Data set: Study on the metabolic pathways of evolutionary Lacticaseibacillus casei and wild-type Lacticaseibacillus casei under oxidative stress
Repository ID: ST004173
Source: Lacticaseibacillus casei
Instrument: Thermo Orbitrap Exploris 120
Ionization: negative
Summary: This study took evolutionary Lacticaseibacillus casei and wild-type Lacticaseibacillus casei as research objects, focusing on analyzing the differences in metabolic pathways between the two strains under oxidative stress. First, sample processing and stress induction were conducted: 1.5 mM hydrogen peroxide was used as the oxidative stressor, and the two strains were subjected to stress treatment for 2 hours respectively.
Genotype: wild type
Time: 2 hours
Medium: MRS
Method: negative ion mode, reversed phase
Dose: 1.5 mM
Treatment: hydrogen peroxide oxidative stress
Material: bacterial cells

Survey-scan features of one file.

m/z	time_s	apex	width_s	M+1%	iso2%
251.079	74	9.0e5	3	14	-
318.131	74	8.5e5	3	-	-
125.036	74	4.4e5	3	-	-
187.073	74	4.4e5	3	-	-
201.125	75	3.2e6	3	11	-
228.099	75	1.0e6	3	14	-
89.021	75	9.7e5	5	-	-
331.162	75	9.6e5	6	-	-
393.188	75	7.0e5	4	-	-
268.094	75	7.0e5	3	16	-
613.259	75	1.5e6	3	31	-
288.157	75	1.4e6	3	13	-
381.189	75	8.3e5	3	-	-
571.237	76	3.0e6	4	-	-
944.408	76	5.3e5	3	49	-
345.178	76	9.0e5	3	17	-
385.137	76	7.6e5	4	-	-
514.179	76	7.4e5	5	-	-
343.235	76	6.3e5	3	28	-
540.243	76	1.1e6	5	-	-
260.125	76	8.1e5	3	-	-
443.142	76	5.1e5	4	23	-
88.988	76	3.5e6	3	-	-
346.162	76	7.5e5	4	-	-
210.089	76	7.2e5	5	-	-
327.077	76	6.6e5	3	-	-
631.204	77	1.7e6	5	33	10
144.067	77	1.6e6	3	-	-
485.201	77	1.3e6	7	22	-
421.183	77	1.0e6	4	25	-
182.046	77	2.1e6	3	12	-
765.391	77	1.4e6	6	48	-
318.167	77	9.9e5	3	17	-
566.258	77	1.9e6	6	28	6
115.040	77	7.7e5	6	-	-
430.194	77	6.3e5	3	-	-
463.187	77	4.6e5	3	-	-
330.167	78	3.2e6	3	13	-
247.040	78	1.8e6	6	-	-
244.130	78	1.7e6	4	12	-
272.162	78	1.7e6	3	18	-
483.221	78	1.6e6	5	25	-
308.138	78	4.8e5	2	-	-
694.279	78	4.1e5	3	36	-
556.238	78	2.2e6	4	29	-
258.146	78	5.2e5	4	-	-
262.130	78	5.1e5	5	-	-
329.183	78	7.4e5	3	18	-
113.024	78	2.2e6	12	-	-
188.057	78	1.5e6	3	9	-
170.046	78	7.9e5	3	-	-
98.025	78	7.1e5	3	-	-
852.398	78	5.3e5	7	-	-
253.093	78	4.6e5	3	-	-
316.152	79	1.3e6	3	14	-
270.110	79	1.2e6	3	10	-
367.172	79	7.6e5	3	18	15
339.131	79	5.1e5	4	-	-
942.345	79	5.0e5	6	40	-
200.057	79	4.5e5	4	-	-
364.163	79	4.2e5	3	-	-
274.141	79	2.7e6	4	13	-
325.108	80	1.8e6	8	-	-
160.025	80	9.7e5	4	-	-
173.057	80	4.4e5	3	-	-
98.025	80	1.1e6	4	-	-
288.122	80	8.6e5	4	-	-
298.152	80	1.2e6	3	16	-
767.369	80	8.7e5	5	-	-
352.115	80	8.8e5	3	-	-
300.120	80	6.3e5	3	14	-
184.062	81	5.9e5	4	-	-
871.363	81	4.4e5	6	-	-
359.157	81	1.2e6	4	-	-
267.065	81	8.4e5	3	-	-
524.248	81	5.9e5	5	29	-
205.035	81	3.0e6	4	-	-
387.225	81	8.0e5	3	19	-
188.949	81	4.8e5	44	-	-
315.204	81	4.7e5	3	-	-
384.153	81	4.6e5	4	-	-
304.152	81	2.1e6	3	15	-
643.234	81	7.4e5	6	-	-
611.243	81	6.6e5	3	30	-
245.114	81	4.8e5	4	-	-
355.199	82	8.1e5	3	24	-
119.035	82	1.5e6	15	-	-
528.243	82	1.0e6	4	-	-
870.360	82	8.3e5	7	-	-
461.189	82	6.0e5	3	23	-
318.157	82	5.9e5	3	18	-
278.115	82	4.6e5	3	-	-
111.009	83	1.4e6	2	-	-
428.179	83	8.8e5	5	23	-
332.146	83	5.4e5	4	14	-
204.088	83	4.9e5	3	-	-
351.144	83	4.4e5	4	19	28
71.014	84	1.3e6	3	-	-
201.125	84	6.8e5	3	14	-
346.162	84	5.8e5	3	18	-
357.141	84	2.4e6	4	16	-
598.248	84	1.8e6	7	31	-
393.118	84	4.6e5	4	20	28
283.069	85	3.5e6	4	15	-
302.136	85	2.1e6	3	12	-
628.258	85	2.0e6	8	-	-
438.211	85	1.2e6	6	-	-
89.021	85	6.6e5	10	-	-
257.078	85	6.3e5	4	13	-
142.051	85	1.5e6	4	7	-
324.120	85	5.7e5	3	-	-
111.009	85	1.3e6	9	-	-
431.179	85	5.1e5	4	-	-
585.246	85	1.5e6	7	-	-
363.177	85	5.0e5	4	24	-
129.019	86	1.2e6	3	-	-
421.183	86	1.0e6	4	17	-
267.099	86	9.3e5	3	16	-
327.131	86	1.9e6	4	14	-
288.157	86	6.4e5	3	-	-
71.014	86	1.2e6	2	-	-
345.178	86	6.5e5	4	16	-
268.094	87	4.2e5	4	-	-
624.276	87	5.7e5	4	26	-
497.200	87	4.3e5	6	27	-
391.136	87	6.6e5	4	16	-
328.115	88	2.0e6	4	-	-
249.136	88	2.0e6	4	13	-
725.323	88	5.0e5	6	31	-
231.099	88	5.1e5	4	-	-
187.109	88	2.6e6	3	11	-
357.178	89	5.3e5	8	-	-
270.110	89	4.4e5	4	-	-
586.249	89	2.0e6	9	-	-
349.162	89	7.0e5	3	-	-
807.330	89	4.1e5	7	55	-
312.120	89	1.7e6	4	16	-
346.162	89	6.1e5	3	17	-
369.141	89	3.1e6	6	18	3
294.110	89	1.0e6	3	19	-
554.306	89	9.1e5	5	28	-
274.141	90	1.4e6	3	11	-
335.146	90	8.7e5	3	18	-
806.828	90	5.4e5	9	-	-
243.062	90	5.1e5	4	-	-
353.147	90	1.1e6	5	20	-
71.014	90	1.0e6	4	-	-
587.252	90	5.7e5	8	-	-
329.183	90	4.4e5	3	15	-
175.061	91	5.8e5	4	-	-
373.173	91	1.2e6	4	16	-
113.024	92	1.6e6	3	-	-
202.072	92	1.4e6	4	11	-
292.167	92	5.2e5	3	18	-
623.280	92	5.0e5	10	-	-
344.183	92	1.2e6	3	-	-
445.194	92	6.3e5	3	-	-
343.199	93	1.0e6	3	13	-
454.220	93	4.2e5	4	32	-
145.051	93	4.4e5	4	-	-
199.072	93	4.1e5	10	-	-
251.104	93	1.2e6	3	13	-
113.024	94	1.7e6	27	-	-
71.014	94	1.0e6	6	-	-
280.107	94	5.6e5	3	18	34
441.210	94	1.1e6	5	23	-
254.162	94	4.8e5	3	15	-
102.020	94	6.4e5	5	-	-
327.130	95	4.5e5	4	-	-
366.131	95	1.1e6	3	17	-
499.216	95	7.9e5	4	27	-
428.215	95	8.5e5	5	18	-
315.168	96	1.4e6	3	15	-
629.261	96	1.2e6	8	-	-
398.205	96	8.4e5	6	20	-
332.146	96	1.8e6	3	15	-
346.162	97	7.4e5	4	17	-
515.163	97	1.4e6	6	24	-
410.169	97	6.8e5	7	-	-
302.136	97	2.2e6	5	12	-
117.019	97	1.3e6	2	-	-
257.078	98	7.4e5	4	13	-
119.035	98	1.0e6	5	-	-
426.163	98	1.8e6	7	19	-
293.055	98	4.5e5	3	-	-
351.060	99	1.2e6	10	17	-
363.177	99	4.1e5	6	-	-
281.114	99	1.3e6	3	12	-
117.019	99	1.2e6	4	-	-
180.067	99	2.0e6	3	10	-
316.152	99	8.7e5	7	-	-
131.035	100	2.0e6	4	6	-
188.093	100	1.1e6	4	10	-
292.131	100	1.0e6	3	18	-
219.078	100	5.4e5	4	17	-
373.173	100	4.4e5	8	16	-
258.146	100	5.5e5	4	16	-
249.088	101	1.1e6	4	16	-
282.110	101	1.6e6	5	13	-
484.225	101	4.1e5	13	-	-
